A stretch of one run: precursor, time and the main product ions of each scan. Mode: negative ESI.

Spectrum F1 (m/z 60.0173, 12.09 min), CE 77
MAIN PEAKS (> 20 %): 60.0173

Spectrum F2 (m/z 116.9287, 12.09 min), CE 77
MAIN PEAKS (> 20 %): 116.9287 99.9260 73.0296 | OTHER PEAKS (≤ 20 %): 99.0088

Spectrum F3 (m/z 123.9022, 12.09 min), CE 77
MAIN PEAKS (> 20 %): 123.9024 | OTHER PEAKS (≤ 20 %): 78.4222 54.3369 49.5205 44.8213 44.3971

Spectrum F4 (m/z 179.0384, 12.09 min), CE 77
MAIN PEAKS (> 20 %): 148.8998 94.0956 66.9183

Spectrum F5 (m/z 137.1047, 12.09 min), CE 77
MAIN PEAKS (> 20 %): 137.1045 99.9261 | OTHER PEAKS (≤ 20 %): 81.1120

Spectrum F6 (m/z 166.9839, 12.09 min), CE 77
MAIN PEAKS (> 20 %): 166.9833 163.7304 160.7110 148.9737 146.3165 80.6370 69.5123 49.6837 45.3097

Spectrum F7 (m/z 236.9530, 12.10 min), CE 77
MAIN PEAKS (> 20 %): 116.9288 99.9260 | OTHER PEAKS (≤ 20 %): 73.9775 59.0139

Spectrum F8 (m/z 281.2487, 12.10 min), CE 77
MAIN PEAKS (> 20 %): 281.2508 | OTHER PEAKS (≤ 20 %): 200.1945 98.3105 81.8270 81.4391 69.6145

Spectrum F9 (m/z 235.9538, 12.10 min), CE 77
MAIN PEAKS (> 20 %): 185.4498 152.5245 113.1059 95.8586 61.5042 61.1550 59.0140

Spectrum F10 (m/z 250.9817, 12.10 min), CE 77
MAIN PEAKS (> 20 %): 246.1686 229.4587 226.7972 173.6738 124.4391 95.8610 86.3585 55.7524 51.3585

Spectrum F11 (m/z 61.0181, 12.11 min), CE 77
MAIN PEAKS (> 20 %): 61.0182

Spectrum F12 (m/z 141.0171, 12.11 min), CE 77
MAIN PEAKS (> 20 %): 59.0140

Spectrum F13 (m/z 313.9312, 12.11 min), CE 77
MAIN PEAKS (> 20 %): 277.6530 124.1633 116.4738 100.2111 61.9887 55.4983 50.3933

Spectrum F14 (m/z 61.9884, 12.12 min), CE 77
MAIN PEAKS (> 20 %): 61.9885 | OTHER PEAKS (≤ 20 %): 45.9935

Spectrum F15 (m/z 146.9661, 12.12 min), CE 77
MAIN PEAKS (> 20 %): 61.9885 | OTHER PEAKS (≤ 20 %): 45.9936

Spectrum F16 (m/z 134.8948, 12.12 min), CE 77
MAIN PEAKS (> 20 %): 134.8949 | OTHER PEAKS (≤ 20 %): 99.9259 74.0747

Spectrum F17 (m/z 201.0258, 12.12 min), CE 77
MAIN PEAKS (> 20 %): 59.0139 | OTHER PEAKS (≤ 20 %): 201.0271 189.2071 157.0363

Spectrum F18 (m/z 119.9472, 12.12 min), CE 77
MAIN PEAKS (> 20 %): 61.9885 | OTHER PEAKS (≤ 20 %): 103.5559 78.6201 77.9708 71.5875 70.5338 67.5997 52.7799 41.0088

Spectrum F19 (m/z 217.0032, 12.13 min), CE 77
MAIN PEAKS (> 20 %): 174.9923 59.0139 | OTHER PEAKS (≤ 20 %): 217.0036

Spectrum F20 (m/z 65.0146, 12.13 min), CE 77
MAIN PEAKS (> 20 %): 65.0147 | OTHER PEAKS (≤ 20 %): 44.2625

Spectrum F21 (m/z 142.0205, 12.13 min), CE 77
MAIN PEAKS (> 20 %): 79.9079 60.0173 59.0140 41.9835

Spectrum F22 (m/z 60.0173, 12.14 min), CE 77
MAIN PEAKS (> 20 %): 60.0173

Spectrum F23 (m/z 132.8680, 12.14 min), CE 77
MAIN PEAKS (> 20 %): 132.8680 | OTHER PEAKS (≤ 20 %): 115.0039 71.0142 61.0684

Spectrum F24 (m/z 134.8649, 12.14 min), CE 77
MAIN PEAKS (> 20 %): 134.8660 99.9260 | OTHER PEAKS (≤ 20 %): 85.5536 84.7728 45.5309

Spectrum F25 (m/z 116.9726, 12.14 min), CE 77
MAIN PEAKS (> 20 %): 99.9260 73.0296 | OTHER PEAKS (≤ 20 %): 99.0087

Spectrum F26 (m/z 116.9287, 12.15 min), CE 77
MAIN PEAKS (> 20 %): 116.9288 99.9260 73.0296 | OTHER PEAKS (≤ 20 %): 99.0090

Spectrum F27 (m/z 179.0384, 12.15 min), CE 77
MAIN PEAKS (> 20 %): 168.1306 130.5333 106.1838 56.1648 41.1290

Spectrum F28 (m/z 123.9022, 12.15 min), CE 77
MAIN PEAKS (> 20 %): 123.9023 | OTHER PEAKS (≤ 20 %): 112.1415 98.8932 95.9964 92.0591 78.0448 76.0116 75.9272 74.0767 65.0465 63.0924 55.9966 50.9996 50.9528 47.9756 46.9173 45.9052 43.9872 41.9515 40.9041

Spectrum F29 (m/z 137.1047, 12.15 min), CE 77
MAIN PEAKS (> 20 %): 137.1042 99.9259 | OTHER PEAKS (≤ 20 %): 88.0108 49.0071

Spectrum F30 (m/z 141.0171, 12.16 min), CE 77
MAIN PEAKS (> 20 %): 59.0139

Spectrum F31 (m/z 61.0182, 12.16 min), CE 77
MAIN PEAKS (> 20 %): 61.0182

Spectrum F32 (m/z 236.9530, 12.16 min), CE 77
MAIN PEAKS (> 20 %): 116.9286 99.9256 | OTHER PEAKS (≤ 20 %): 164.1299 123.8942 59.0141

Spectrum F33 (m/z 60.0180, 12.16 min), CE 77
MAIN PEAKS (> 20 %): 60.0173

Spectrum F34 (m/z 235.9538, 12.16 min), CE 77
MAIN PEAKS (> 20 %): 158.2610 129.0379 107.5497 90.6384 70.0400 61.1153 59.1587 59.0139 51.3246

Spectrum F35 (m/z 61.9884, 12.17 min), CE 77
MAIN PEAKS (> 20 %): 61.9885 | OTHER PEAKS (≤ 20 %): 45.9935

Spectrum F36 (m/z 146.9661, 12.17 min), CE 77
MAIN PEAKS (> 20 %): 61.9885 | OTHER PEAKS (≤ 20 %): 45.9935

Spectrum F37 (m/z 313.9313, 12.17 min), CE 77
MAIN PEAKS (> 20 %): 302.0130 120.8623 84.0900 64.0782 62.0317 61.9887

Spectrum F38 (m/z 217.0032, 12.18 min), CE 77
MAIN PEAKS (> 20 %): 174.9926 59.0139 | OTHER PEAKS (≤ 20 %): 217.0023

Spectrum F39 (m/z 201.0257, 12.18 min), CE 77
MAIN PEAKS (> 20 %): 59.0139 | OTHER PEAKS (≤ 20 %): 201.0265 157.0365

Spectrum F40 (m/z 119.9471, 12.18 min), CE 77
MAIN PEAKS (> 20 %): 61.9885 | OTHER PEAKS (≤ 20 %): 113.9711 100.3428 50.6590 45.6184 45.4534

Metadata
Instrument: Thermo Orbitrap Exploris 240
Run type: blank
Run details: material: Bacterial cells
Project: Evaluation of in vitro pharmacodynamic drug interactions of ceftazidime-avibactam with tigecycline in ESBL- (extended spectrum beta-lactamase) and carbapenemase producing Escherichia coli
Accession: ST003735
